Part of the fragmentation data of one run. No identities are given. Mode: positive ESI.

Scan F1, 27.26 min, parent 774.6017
above 40% of base peak: 339.1411, 478.2608, 492.1891, 504.1593, 510.0548, 518.3197, 536.2892, 731.0648. 10-40%: 577.3037, 632.1859.

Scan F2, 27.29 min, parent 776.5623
above 40% of base peak: 392.1299. 10-40%: 294.2051, 385.1125. below 10%: 758.2149.

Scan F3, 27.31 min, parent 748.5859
above 40% of base peak: 478.2794, 492.2678, 510.1195, 605.3738, 606.3943. 10-40%: 464.1699, 496.1714, 506.2108, 524.1584, 604.0316.

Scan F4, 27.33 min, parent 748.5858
above 40% of base peak: 478.1896, 492.1723, 510.1841, 606.5417. 10-40%: 495.7906, 524.2615, 604.0928, 605.2191, 605.8230, 607.2730.

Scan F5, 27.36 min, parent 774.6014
above 40% of base peak: 478.1437, 492.1799, 504.2014, 510.1425, 518.1157, 536.2728. 10-40%: 313.2922, 591.3127, 632.2848, 731.1790.

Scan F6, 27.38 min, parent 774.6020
above 40% of base peak: 478.1560, 492.2415, 504.1569, 510.1728, 518.1390, 536.1644, 577.2361, 591.1595, 632.3704. 10-40%: 339.1454.

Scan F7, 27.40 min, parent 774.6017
above 40% of base peak: 478.1937, 492.1518, 504.1694, 510.1211, 518.1541, 536.1943, 577.2814, 632.1509. 10-40%: 490.1172, 731.2701.

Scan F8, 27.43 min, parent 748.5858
above 40% of base peak: 478.1198, 606.2929. 10-40%: 491.6605, 492.2993, 509.7163, 510.3025, 604.3685, 605.2520. below 10%: 507.3388, 607.3933.

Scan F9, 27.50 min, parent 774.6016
above 40% of base peak: 492.1494, 504.1909, 510.1192, 518.1058, 536.0313, 632.2719. 10-40%: 313.2420, 339.1022, 478.1635, 631.2064.

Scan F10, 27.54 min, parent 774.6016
above 40% of base peak: 313.0947, 478.0951, 492.0724, 504.0855, 510.0918, 518.2220, 536.0954, 577.0710, 591.3488, 632.2186.

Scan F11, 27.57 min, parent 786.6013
above 40% of base peak: 478.1665, 502.1006, 524.1851. 10-40%: 429.0663, 506.1476, 517.1111, 521.9698, 548.0869, 603.3621, 727.1682.

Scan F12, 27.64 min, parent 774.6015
above 40% of base peak: 478.1448, 492.1867, 504.2638, 518.1890. 10-40%: 505.8414, 510.2166, 523.9771, 536.1349, 591.4467, 617.0292.

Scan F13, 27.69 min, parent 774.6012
above 40% of base peak: 478.3746, 492.1758, 504.1163, 510.1404, 536.3166. 10-40%: 312.9622, 339.2659, 490.2353, 577.1498, 632.2095.

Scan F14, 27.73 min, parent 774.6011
above 40% of base peak: 492.2650, 504.2132, 510.1541, 536.1028. 10-40%: 313.1876, 478.1822, 490.2425, 518.2201, 577.3692, 591.2367.

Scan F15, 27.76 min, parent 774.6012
above 40% of base peak: 313.2014, 478.1877, 492.1800, 504.2169, 510.1422, 518.1641, 536.3016, 591.3641. 10-40%: 521.9703, 594.7127.

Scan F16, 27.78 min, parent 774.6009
above 40% of base peak: 478.2290, 492.2348, 504.1488, 510.1187, 536.1701. 10-40%: 313.1231, 524.3810, 576.9743, 591.3396, 731.2087.

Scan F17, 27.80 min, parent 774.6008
above 40% of base peak: 339.2206, 478.1408, 492.1813, 504.2240, 510.1858, 518.1834, 536.1041, 591.2509. 10-40%: 577.1877, 632.0446.

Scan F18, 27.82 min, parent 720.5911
above 40% of base peak: 482.2275. 10-40%: 478.2129, 479.0840, 537.2700, 578.2946, 579.2064, 701.9297. below 10%: 464.4399, 480.3148.

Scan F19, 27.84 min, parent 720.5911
above 40% of base peak: 482.1333, 537.1527. 10-40%: 464.2597, 478.0685, 479.2220, 578.3688, 579.3409. below 10%: 480.2870, 481.2382, 577.7157.

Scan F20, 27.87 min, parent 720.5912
above 40% of base peak: 482.2028. 10-40%: 464.1652, 478.1286, 479.1714, 536.8835, 578.3278, 579.2733. below 10%: 481.4210, 537.4184, 619.1180.

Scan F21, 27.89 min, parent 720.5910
above 40% of base peak: 482.1848. 10-40%: 464.1594, 478.2847, 536.9898, 579.1102. below 10%: 590.6673.

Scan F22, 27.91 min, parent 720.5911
above 40% of base peak: 482.1598. 10-40%: 464.3018, 478.2857, 479.0708, 537.1525, 578.3508. below 10%: 266.7537, 481.3507, 579.2983.

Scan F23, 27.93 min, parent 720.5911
above 40% of base peak: 482.2268. 10-40%: 478.1505, 537.1544, 578.2896. below 10%: 315.2697, 463.9082, 478.9792, 480.3102, 579.2313.

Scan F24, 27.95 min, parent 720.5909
above 40% of base peak: 482.1445. 10-40%: 464.0970, 478.2902, 537.2430, 578.3344. below 10%: 579.2603.

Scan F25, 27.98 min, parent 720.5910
above 40% of base peak: 482.1775. 10-40%: 464.0966, 478.1500, 479.1719, 537.1368, 578.4297. below 10%: 480.1182, 564.5988.

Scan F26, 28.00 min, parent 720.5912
above 40% of base peak: 482.1301. 10-40%: 478.1617, 537.1725, 578.2879, 579.1992. below 10%: 464.0889, 479.2646, 510.1585, 577.3340, 711.3630.

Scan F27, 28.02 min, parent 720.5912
above 40% of base peak: 482.1535. 10-40%: 464.2085, 537.3782, 578.1141. below 10%: 430.4044, 478.1548, 579.2704, 702.1431.

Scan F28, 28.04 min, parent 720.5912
above 40% of base peak: 482.1014. 10-40%: 464.0617, 478.1931, 537.2057, 578.2980, 579.4983. below 10%: 482.9320.

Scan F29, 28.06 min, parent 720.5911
above 40% of base peak: 482.1601. 10-40%: 464.1853, 478.2314, 537.3533, 578.4320, 579.3724. below 10%: 418.9813, 657.1439, 702.1292.

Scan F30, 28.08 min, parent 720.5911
above 40% of base peak: 482.2018. 10-40%: 478.1761, 479.1788, 537.3253, 578.2449. below 10%: 464.2300, 536.7476, 579.3929.

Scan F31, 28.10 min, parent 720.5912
above 40% of base peak: 482.1672. 10-40%: 464.1245, 478.1085, 537.0111, 537.5309, 578.2672, 579.4330. below 10%: 305.0232.

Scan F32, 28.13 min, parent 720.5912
above 40% of base peak: 482.1618. 10-40%: 464.1461, 478.2753, 537.3298, 578.2554. below 10%: 479.0326, 510.1538, 577.2787, 579.3921.

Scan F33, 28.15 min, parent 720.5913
above 40% of base peak: 482.1807. 10-40%: 464.1840, 478.1607, 537.1435, 578.4485, 579.0812. below 10%: 479.2518, 557.0994.

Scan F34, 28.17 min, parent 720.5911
above 40% of base peak: 482.1971. 10-40%: 464.2633, 478.1398, 537.2467, 578.2943. below 10%: 579.1326.

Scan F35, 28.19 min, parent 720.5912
above 40% of base peak: 482.1898. 10-40%: 464.3235, 478.2566, 537.1205, 578.2668, 579.1566. below 10%: 479.2471, 479.8465, 537.7869.

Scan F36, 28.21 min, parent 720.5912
above 40% of base peak: 482.1465. 10-40%: 478.1570, 537.3088, 578.3846, 579.3605. below 10%: 464.2412, 642.3863, 698.4714.

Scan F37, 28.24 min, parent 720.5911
above 40% of base peak: 482.2524. 10-40%: 463.9431, 478.2258, 537.3015, 578.2915. below 10%: 464.4666, 481.5177, 510.3085.

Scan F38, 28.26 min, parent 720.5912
above 40% of base peak: 482.1404. 10-40%: 478.1635, 537.1503, 578.4065. below 10%: 464.0985, 478.9551, 480.2554, 577.6577, 579.2474.

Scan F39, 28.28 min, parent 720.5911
above 40% of base peak: 482.1726. 10-40%: 478.2095, 537.2684, 578.4178. below 10%: 464.2030, 510.2834, 579.1307.

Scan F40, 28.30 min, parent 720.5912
above 40% of base peak: 482.1767. 10-40%: 464.1370, 478.1730, 537.2138, 578.2783. below 10%: 437.0569, 510.3938, 579.3702.

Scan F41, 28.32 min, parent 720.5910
above 40% of base peak: 482.0740. 10-40%: 478.3238, 537.2375. below 10%: 464.5518.

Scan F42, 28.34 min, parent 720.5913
above 40% of base peak: 482.1677. 10-40%: 464.1334, 478.0642, 537.4280. below 10%: 536.8940, 578.2567, 579.2275.

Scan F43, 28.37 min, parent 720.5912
above 40% of base peak: 482.0923. 10-40%: 478.1071, 537.2097. below 10%: 479.2317, 536.6461.

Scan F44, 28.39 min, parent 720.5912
above 40% of base peak: 482.2179. 10-40%: 464.1605, 478.3364, 537.3782. below 10%: 450.3974, 479.3186, 510.5013, 578.2734.

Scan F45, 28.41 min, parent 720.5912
above 40% of base peak: 482.1588. 10-40%: 478.2169, 537.1140, 578.3671. below 10%: 464.2415, 481.2029, 579.2893.

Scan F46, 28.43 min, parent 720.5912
above 40% of base peak: 482.1651. 10-40%: 464.1395, 478.1557, 537.0974. below 10%: 578.3825, 579.1795.

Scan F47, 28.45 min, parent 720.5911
above 40% of base peak: 482.2238. 10-40%: 464.1784, 478.0961, 537.4048. below 10%: 450.1224, 536.8977, 578.3558.

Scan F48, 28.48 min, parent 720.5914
above 40% of base peak: 478.2283, 482.1309. 10-40%: 464.2267, 537.1358, 579.0838. below 10%: 479.2294, 578.0887.

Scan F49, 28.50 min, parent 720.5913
above 40% of base peak: 482.1232, 537.1786. 10-40%: 464.1723, 478.2592. below 10%: 479.2338, 536.3643, 578.3693, 579.4227.

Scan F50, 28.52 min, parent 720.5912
above 40% of base peak: 482.1777. 10-40%: 478.3406, 537.0225. below 10%: 464.3382, 578.5176, 579.2081.

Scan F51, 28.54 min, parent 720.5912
above 40% of base peak: 482.1642. 10-40%: 464.2935, 478.0097, 537.0738. below 10%: 578.3516, 579.4627, 701.7016.

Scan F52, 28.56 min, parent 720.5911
above 40% of base peak: 482.1842. 10-40%: 464.1828, 478.0575, 537.1010, 578.2435. below 10%: 439.1854, 481.6562, 529.1068, 675.4829.

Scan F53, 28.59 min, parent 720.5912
above 40% of base peak: 482.1825. 10-40%: 464.1622, 478.1726, 537.3276, 578.3931. below 10%: 509.9280.

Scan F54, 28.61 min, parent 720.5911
above 40% of base peak: 482.2649, 537.1174. 10-40%: 464.1824, 478.1512, 579.4426. below 10%: 510.3684, 578.5595, 701.6997.

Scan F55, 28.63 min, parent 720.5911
above 40% of base peak: 482.1151. 10-40%: 478.1870, 537.0076. below 10%: 464.1761, 702.3971.

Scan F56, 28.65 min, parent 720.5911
above 40% of base peak: 482.1908. 10-40%: 478.1435, 537.1247. below 10%: 464.3892, 564.0892, 577.9358, 578.4441.

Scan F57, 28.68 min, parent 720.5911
above 40% of base peak: 482.3099. 10-40%: 478.1764, 537.2253, 579.1851. below 10%: 463.8517, 464.4182, 481.7119, 578.2234.

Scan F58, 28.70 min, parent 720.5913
above 40% of base peak: 482.1244. 10-40%: 464.4027, 537.3589, 578.0059, 578.5296, 701.3924, 702.1110. below 10%: 478.1294, 579.3513, 703.2090.

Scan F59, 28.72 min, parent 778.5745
above 40% of base peak: 392.1302. 10-40%: 294.1828, 387.1101. below 10%: 760.2242.

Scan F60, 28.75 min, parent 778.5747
above 40% of base peak: 392.1252. 10-40%: 294.1952, 387.1548. below 10%: 760.2406.

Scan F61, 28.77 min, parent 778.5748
above 40% of base peak: 392.1191. 10-40%: 294.1957, 387.1487. below 10%: 760.2287.

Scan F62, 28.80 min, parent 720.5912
above 40% of base peak: 482.2613. 10-40%: 464.2729, 478.3099, 481.4263, 537.3068, 578.3239, 579.2489, 702.3471. below 10%: 579.8214, 675.5490.

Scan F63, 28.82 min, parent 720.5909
above 40% of base peak: 482.2185. 10-40%: 478.3496, 537.1516, 578.0879, 578.6109, 579.1605. below 10%: 464.3099, 479.2008, 481.6577, 702.4644.

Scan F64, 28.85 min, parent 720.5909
above 40% of base peak: 482.1652, 579.2800. 10-40%: 478.3987, 578.2584. below 10%: 464.2444, 537.3624, 548.3887, 702.3173.

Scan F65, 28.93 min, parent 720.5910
above 40% of base peak: 482.2376, 578.2704, 579.3498. 10-40%: 478.4247, 702.9120. below 10%: 464.2462, 487.7834, 573.2421, 701.4341, 702.1912.

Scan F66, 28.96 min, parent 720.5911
above 40% of base peak: 482.2942, 578.3459, 579.3630. 10-40%: 577.2368. below 10%: 431.1437, 479.2394, 537.2192, 605.1589, 675.2296, 701.3373.

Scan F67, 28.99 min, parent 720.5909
above 40% of base peak: 482.3694, 578.3597, 579.2851. 10-40%: 464.2863, 478.3219, 481.7706, 537.3524. below 10%: 564.4201, 684.5828, 701.2784.

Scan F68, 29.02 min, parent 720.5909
above 40% of base peak: 482.0938, 578.4243, 579.3289. 10-40%: 537.0864. below 10%: 464.4059, 478.3751, 564.1421, 605.5632, 702.2493, 709.2017.

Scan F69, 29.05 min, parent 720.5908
above 40% of base peak: 482.2571, 579.3292. 10-40%: 578.3159, 656.8127. below 10%: 380.3938, 537.4104, 564.2256, 703.4591.

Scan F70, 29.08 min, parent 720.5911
above 40% of base peak: 482.0568, 579.2988. 10-40%: 478.2126, 578.3801. below 10%: 464.1835, 477.6951, 628.4642, 703.1277.

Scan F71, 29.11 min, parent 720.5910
above 40% of base peak: 579.4084. 10-40%: 464.4659, 482.1970, 702.6300. below 10%: 478.2032, 577.3943, 578.4019, 674.5536.

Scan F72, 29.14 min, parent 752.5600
above 40% of base peak: 392.0997. 10-40%: 294.1732, 361.1061. below 10%: 734.2094.

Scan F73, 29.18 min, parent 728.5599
above 40% of base peak: 364.0682, 390.0921, 392.1165. 10-40%: 337.1083, 339.0862, 365.0592, 710.2380. below 10%: 266.1514, 292.1921, 294.1859.

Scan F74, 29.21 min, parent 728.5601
above 40% of base peak: 364.1017, 390.0796, 392.1006. 10-40%: 337.1087, 339.1497, 365.1322, 710.1292. below 10%: 266.1795, 292.1758, 294.2036.

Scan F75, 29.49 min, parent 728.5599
above 40% of base peak: 364.1107, 390.0990, 392.1174. 10-40%: 266.1735, 337.1183, 365.1600, 710.2159. below 10%: 292.1628, 294.1742, 339.1126.

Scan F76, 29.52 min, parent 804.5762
above 40% of base peak: 619.2679. 10-40%: 390.0894, 392.1987, 413.1678, 754.5692. below 10%: 294.1692, 415.2079, 418.1232, 786.3148.

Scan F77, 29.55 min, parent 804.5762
above 40% of base peak: 392.0915, 619.2607. 10-40%: 390.1079, 413.0622, 754.5607, 786.2868. below 10%: 294.1691, 415.1086, 418.2353, 446.2042.

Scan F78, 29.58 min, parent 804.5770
above 40% of base peak: 392.1124, 619.2720. 10-40%: 294.1869, 413.0923, 786.2741. below 10%: 390.1174, 418.1321, 446.1676, 754.4574.

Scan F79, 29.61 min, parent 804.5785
above 40% of base peak: 392.0935, 619.2461. 10-40%: 294.2096, 413.0869, 754.5693, 786.2178. below 10%: 237.0313, 390.0914, 418.0676.

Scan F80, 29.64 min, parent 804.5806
above 40% of base peak: 392.1008, 619.2650. 10-40%: 294.2513, 413.1034, 786.1802. below 10%: 390.1691, 754.6990.

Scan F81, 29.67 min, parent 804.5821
above 40% of base peak: 392.1138. 10-40%: 294.2147, 413.0850, 619.2190, 786.2972. below 10%: 754.5570.

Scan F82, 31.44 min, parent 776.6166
above 40% of base peak: 392.1525, 591.3257. 10-40%: 294.1981, 385.1769, 492.2805, 524.1469, 538.0340, 634.9009, 635.4237, 758.3490.

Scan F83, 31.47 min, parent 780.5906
above 40% of base peak: 392.1222. 10-40%: 294.2063, 389.1276, 390.1074, 762.2670. below 10%: 364.1150, 639.1848.

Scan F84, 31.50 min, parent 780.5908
above 40% of base peak: 392.1433. 10-40%: 294.1550, 389.1433, 762.2458. below 10%: 390.0990, 391.4095, 639.1694.

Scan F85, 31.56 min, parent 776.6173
above 40% of base peak: 392.0891, 591.2567. 10-40%: 385.1283, 492.1677, 502.7111, 524.1042, 633.4100, 634.4814, 635.4593, 733.1971.

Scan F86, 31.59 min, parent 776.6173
above 40% of base peak: 392.1347, 492.0728, 591.2213, 635.3517, 733.4326. 10-40%: 385.0384, 502.8698, 633.2869, 740.4214, 758.2214.

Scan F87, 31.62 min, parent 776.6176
above 40% of base peak: 392.2919, 591.2686. 10-40%: 478.4031, 492.2322, 524.1847, 538.4764, 633.5121, 634.4323, 635.1807, 733.2392.

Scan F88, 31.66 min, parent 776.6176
above 40% of base peak: 392.1877, 591.2512, 733.3782. 10-40%: 385.1530, 428.8308, 478.2601, 492.2633, 524.2621, 635.3664, 758.2873.

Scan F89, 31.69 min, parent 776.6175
above 40% of base peak: 392.2034, 591.4139, 635.2247, 733.3051. 10-40%: 385.3345, 492.1669, 590.8335, 633.4028, 634.2654, 758.4174.

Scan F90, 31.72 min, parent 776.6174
above 40% of base peak: 392.1937, 591.2717, 635.1611, 733.3588. 10-40%: 502.5678, 520.1931, 524.2742, 590.7430, 634.2753, 758.2319.

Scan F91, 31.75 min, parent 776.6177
above 40% of base peak: 392.1837, 591.2197, 733.1450. 10-40%: 354.9132, 370.7978, 502.8667, 506.0520, 524.3436, 634.3441, 635.2057.

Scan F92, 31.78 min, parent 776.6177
above 40% of base peak: 392.2523, 591.2499, 733.1936. 10-40%: 281.1789, 492.2151, 502.6986, 506.1884, 524.1381, 634.4164, 635.2976.

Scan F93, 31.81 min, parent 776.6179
above 40% of base peak: 392.1838, 591.1866, 733.1506. 10-40%: 492.2265, 524.2915, 633.9803, 634.6046, 635.1311, 635.6552, 757.6892.

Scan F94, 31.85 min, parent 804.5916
above 40% of base peak: 420.1165. 10-40%: 322.2250, 385.0721. below 10%: 786.2245.

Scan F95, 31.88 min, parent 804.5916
above 40% of base peak: 420.1366. 10-40%: 322.1844, 385.0891. below 10%: 786.2058.

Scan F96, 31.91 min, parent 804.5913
above 40% of base peak: 420.1361. 10-40%: 322.2076, 385.0821. below 10%: 786.2390.

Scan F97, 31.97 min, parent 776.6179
above 40% of base peak: 392.1284, 591.3243, 635.1897, 733.1437. 10-40%: 294.1697, 492.2016, 633.0230, 633.6700, 634.4656, 758.1760.

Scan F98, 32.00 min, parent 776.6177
above 40% of base peak: 392.1746, 591.3007, 635.3383, 733.3333. 10-40%: 492.1284, 524.0521, 633.1450, 634.0556, 634.6201, 758.3796.

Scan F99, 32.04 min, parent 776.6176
above 40% of base peak: 392.1823, 591.2484, 633.3671, 634.4443, 635.3641, 733.2325. 10-40%: 281.0643, 492.3365, 506.3459, 758.7963.

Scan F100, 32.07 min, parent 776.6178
above 40% of base peak: 392.1697, 591.2346, 635.4144, 733.2159. 10-40%: 385.3227, 524.1964, 633.1658, 634.5366, 757.7126, 758.3622.

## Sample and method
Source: Homo sapiens
Preparation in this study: Lipid extraction from cultured fibroblasts; lipidomics by LC-MS.
Treatment: mock infection
Material: fibroblast cells
Title: MetaboLights MTBLS652 - GNPS Infection-Induced Peroxisome Biogenesis Is a Metabolic Strategy for Herpesvirus Replication
MassIVE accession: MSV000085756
